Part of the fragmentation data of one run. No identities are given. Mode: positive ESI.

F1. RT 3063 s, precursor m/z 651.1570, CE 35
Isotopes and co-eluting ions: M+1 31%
pic 271.1190 intensité 100, pic 272.1298 intensité 3, pic 433.1591 intensité 5, pic 475.1754 intensité 4, pic 519.1691 intensité 69, pic 520.2073 intensité 4, pic 565.1350 intensité 7

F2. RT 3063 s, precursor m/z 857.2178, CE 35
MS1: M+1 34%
pic 271.0554 intensité 58, pic 321.1945 intensité 4, pic 433.1853 intensité 9, pic 475.2402 intensité 3, pic 519.1544 intensité 100, pic 609.2702 intensité 5, pic 651.2015 intensité 7, pic 703.1359 intensité 4, pic 771.1498 intensité 4

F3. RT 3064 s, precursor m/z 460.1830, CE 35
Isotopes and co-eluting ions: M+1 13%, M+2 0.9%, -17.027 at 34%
pic 195.1205 intensité 76, pic 219.0461 intensité 100, pic 237.0461 intensité 9, pic 261.0685 intensité 70, pic 303.2238 intensité 31, pic 389.0374 intensité 19, pic 407.1674 intensité 79, pic 425.1212 intensité 23, pic 442.2918 intensité 13, pic 443.0784 intensité 22

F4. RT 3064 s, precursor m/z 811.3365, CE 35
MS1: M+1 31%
pic 616.2410 intensité 6, pic 617.2805 intensité 30, pic 648.2248 intensité 4, pic 649.2578 intensité 16, pic 655.3948 intensité 5, pic 687.3136 intensité 5, pic 778.3136 intensité 21, pic 779.3419 intensité 100

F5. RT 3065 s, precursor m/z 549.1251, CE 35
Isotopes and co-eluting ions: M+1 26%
pic 301.1009 intensité 100, pic 463.1096 intensité 15, pic 505.1243 intensité 3

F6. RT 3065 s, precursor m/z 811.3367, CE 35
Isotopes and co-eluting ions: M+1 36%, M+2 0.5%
pic 616.4662 intensité 6, pic 617.3401 intensité 27, pic 648.2535 intensité 3, pic 649.2463 intensité 14, pic 655.3755 intensité 4, pic 687.3778 intensité 5, pic 778.3422 intensité 20, pic 779.3237 intensité 100

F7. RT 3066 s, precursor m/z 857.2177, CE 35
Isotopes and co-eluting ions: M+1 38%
pic 271.0776 intensité 53, pic 321.2160 intensité 4, pic 433.2241 intensité 7, pic 519.1674 intensité 100, pic 520.1782 intensité 6, pic 609.1817 intensité 5, pic 651.1616 intensité 6, pic 703.1499 intensité 4, pic 771.1231 intensité 3

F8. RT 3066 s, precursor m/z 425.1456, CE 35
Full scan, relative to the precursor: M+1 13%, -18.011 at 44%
pic 279.2034 intensité 15, pic 301.0735 intensité 36, pic 303.2763 intensité 21, pic 327.2489 intensité 20, pic 332.8531 intensité 16, pic 345.2293 intensité 15, pic 365.1290 intensité 35, pic 402.2801 intensité 21, pic 407.2257 intensité 100, pic 415.3359 intensité 50

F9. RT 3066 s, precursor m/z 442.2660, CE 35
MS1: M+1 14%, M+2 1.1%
pic 293.1368 intensité 100, pic 295.1496 intensité 35, pic 296.9339 intensité 33, pic 386.1623 intensité 32, pic 399.4406 intensité 61, pic 402.0943 intensité 27, pic 414.2872 intensité 45, pic 421.7673 intensité 25, pic 423.9734 intensité 32, pic 424.6691 intensité 50

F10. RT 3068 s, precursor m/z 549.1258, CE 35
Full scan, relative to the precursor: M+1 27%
pic 301.1381 intensité 100, pic 302.1067 intensité 9, pic 463.0753 intensité 12

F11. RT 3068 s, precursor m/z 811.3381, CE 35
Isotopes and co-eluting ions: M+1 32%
pic 616.4182 intensité 6, pic 617.4044 intensité 26, pic 649.3603 intensité 17, pic 655.3157 intensité 5, pic 687.3298 intensité 5, pic 778.4098 intensité 25, pic 779.3553 intensité 100

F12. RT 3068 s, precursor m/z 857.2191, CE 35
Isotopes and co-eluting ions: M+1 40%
pic 271.0543 intensité 56, pic 321.2179 intensité 4, pic 433.0903 intensité 8, pic 519.1917 intensité 100, pic 520.1874 intensité 7, pic 609.1736 intensité 4, pic 651.1976 intensité 8, pic 703.1297 intensité 4, pic 771.0633 intensité 4

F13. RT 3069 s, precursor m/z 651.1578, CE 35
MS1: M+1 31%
pic 271.1011 intensité 36, pic 272.1094 intensité 30, pic 273.1469 intensité 19, pic 519.1962 intensité 8, pic 520.1757 intensité 14, pic 521.1595 intensité 34, pic 567.2676 intensité 3, pic 617.4648 intensité 24, pic 635.2281 intensité 100

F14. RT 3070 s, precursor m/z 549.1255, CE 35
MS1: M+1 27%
pic 301.1385 intensité 100, pic 463.0947 intensité 9

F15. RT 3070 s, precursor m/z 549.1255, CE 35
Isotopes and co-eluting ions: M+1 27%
pic 301.1241 intensité 100, pic 302.1412 intensité 6, pic 463.0798 intensité 10

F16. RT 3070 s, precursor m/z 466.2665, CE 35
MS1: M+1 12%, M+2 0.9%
pic 295.0195 intensité 6, pic 367.2756 intensité 3, pic 404.4831 intensité 4, pic 407.3345 intensité 3, pic 422.2599 intensité 100, pic 423.3143 intensité 8, pic 447.5305 intensité 3, pic 448.3018 intensité 4, pic 450.8290 intensité 5, pic 457.6820 intensité 6

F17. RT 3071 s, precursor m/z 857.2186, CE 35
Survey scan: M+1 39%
pic 271.1022 intensité 54, pic 272.1988 intensité 3, pic 321.1540 intensité 4, pic 433.1089 intensité 7, pic 519.1760 intensité 100, pic 520.2795 intensité 9, pic 609.2237 intensité 4, pic 651.2369 intensité 7, pic 703.1025 intensité 3, pic 771.0436 intensité 4

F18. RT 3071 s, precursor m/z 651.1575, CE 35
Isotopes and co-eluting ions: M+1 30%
pic 271.0909 intensité 42, pic 272.1092 intensité 34, pic 273.1483 intensité 25, pic 519.1439 intensité 8, pic 520.1769 intensité 15, pic 521.1600 intensité 44, pic 567.2178 intensité 5, pic 617.3613 intensité 27, pic 635.2679 intensité 100

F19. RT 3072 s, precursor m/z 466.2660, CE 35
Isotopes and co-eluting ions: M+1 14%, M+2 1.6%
pic 258.9294 intensité 3, pic 295.0268 intensité 22, pic 356.1457 intensité 4, pic 364.7439 intensité 4, pic 399.9400 intensité 3, pic 422.1789 intensité 100, pic 423.2296 intensité 9, pic 438.4010 intensité 5, pic 448.3066 intensité 16, pic 452.0864 intensité 5

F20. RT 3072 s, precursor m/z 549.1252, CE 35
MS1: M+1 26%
pic 301.0844 intensité 100, pic 302.1257 intensité 9, pic 463.0896 intensité 8

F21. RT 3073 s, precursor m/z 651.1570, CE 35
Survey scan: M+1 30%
pic 271.0951 intensité 54, pic 272.0577 intensité 41, pic 273.1683 intensité 35, pic 519.1696 intensité 9, pic 520.1567 intensité 19, pic 521.2553 intensité 51, pic 567.1609 intensité 6, pic 617.4201 intensité 25, pic 634.7259 intensité 12, pic 635.3635 intensité 100

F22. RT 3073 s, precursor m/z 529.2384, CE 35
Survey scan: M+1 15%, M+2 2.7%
pic 259.1818 intensité 35, pic 375.3648 intensité 20, pic 407.3286 intensité 20, pic 417.2399 intensité 15, pic 473.3128 intensité 38, pic 485.2184 intensité 35, pic 497.1872 intensité 11, pic 502.5043 intensité 24, pic 511.3099 intensité 100, pic 512.5291 intensité 11

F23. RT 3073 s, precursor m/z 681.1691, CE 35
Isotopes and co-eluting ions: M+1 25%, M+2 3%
pic 286.0945 intensité 9, pic 301.0865 intensité 100, pic 302.1324 intensité 15, pic 463.1474 intensité 4, pic 505.1057 intensité 4, pic 549.1559 intensité 55, pic 550.1551 intensité 13, pic 595.1326 intensité 9, pic 663.2540 intensité 6

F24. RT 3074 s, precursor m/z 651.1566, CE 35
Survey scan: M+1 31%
pic 271.0962 intensité 100, pic 433.2332 intensité 5, pic 475.2562 intensité 4, pic 519.1279 intensité 66, pic 565.1953 intensité 6

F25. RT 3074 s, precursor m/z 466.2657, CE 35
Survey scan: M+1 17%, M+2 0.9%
pic 174.9172 intensité 4, pic 269.2716 intensité 4, pic 294.8724 intensité 21, pic 382.1836 intensité 4, pic 401.4882 intensité 4, pic 408.4055 intensité 6, pic 422.2465 intensité 100, pic 423.0045 intensité 9, pic 447.5158 intensité 9, pic 448.4540 intensité 25

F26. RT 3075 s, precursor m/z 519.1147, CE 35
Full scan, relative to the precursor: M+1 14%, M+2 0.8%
pic 271.0921 intensité 100, pic 433.1898 intensité 15, pic 475.2296 intensité 3, pic 501.3248 intensité 3

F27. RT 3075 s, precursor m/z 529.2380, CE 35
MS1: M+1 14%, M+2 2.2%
pic 259.2255 intensité 40, pic 294.3007 intensité 12, pic 469.0082 intensité 23, pic 473.2944 intensité 81, pic 481.5274 intensité 12, pic 485.3691 intensité 19, pic 493.4167 intensité 15, pic 497.1226 intensité 15, pic 501.2440 intensité 13, pic 511.3718 intensité 100

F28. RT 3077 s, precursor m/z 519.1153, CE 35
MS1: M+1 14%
pic 271.1465 intensité 100, pic 433.1553 intensité 16, pic 475.2774 intensité 4

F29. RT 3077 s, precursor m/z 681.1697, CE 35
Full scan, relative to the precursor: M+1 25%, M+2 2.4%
pic 286.1107 intensité 11, pic 301.1389 intensité 100, pic 302.2656 intensité 15, pic 463.2222 intensité 4, pic 505.2161 intensité 3, pic 549.1931 intensité 53, pic 550.2274 intensité 13, pic 595.1218 intensité 8, pic 663.2421 intensité 6

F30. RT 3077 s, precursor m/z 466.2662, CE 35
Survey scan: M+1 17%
pic 201.0430 intensité 24, pic 291.3263 intensité 23, pic 299.2066 intensité 35, pic 305.3290 intensité 19, pic 313.2214 intensité 16, pic 405.3085 intensité 17, pic 423.2669 intensité 77, pic 444.9060 intensité 16, pic 449.3881 intensité 100, pic 458.0612 intensité 27

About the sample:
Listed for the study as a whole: Petroselinum crispum, blank sample
Mass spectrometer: LTQ-FT (Thermo Fisher Scientific)
Run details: treatment: cultivation shelf grown, 15N labeled; tissue: shoot; organism: Petroselinum crispum; cultivar: Paramount
Dataset: LC-MS analysis of parsley
Accession: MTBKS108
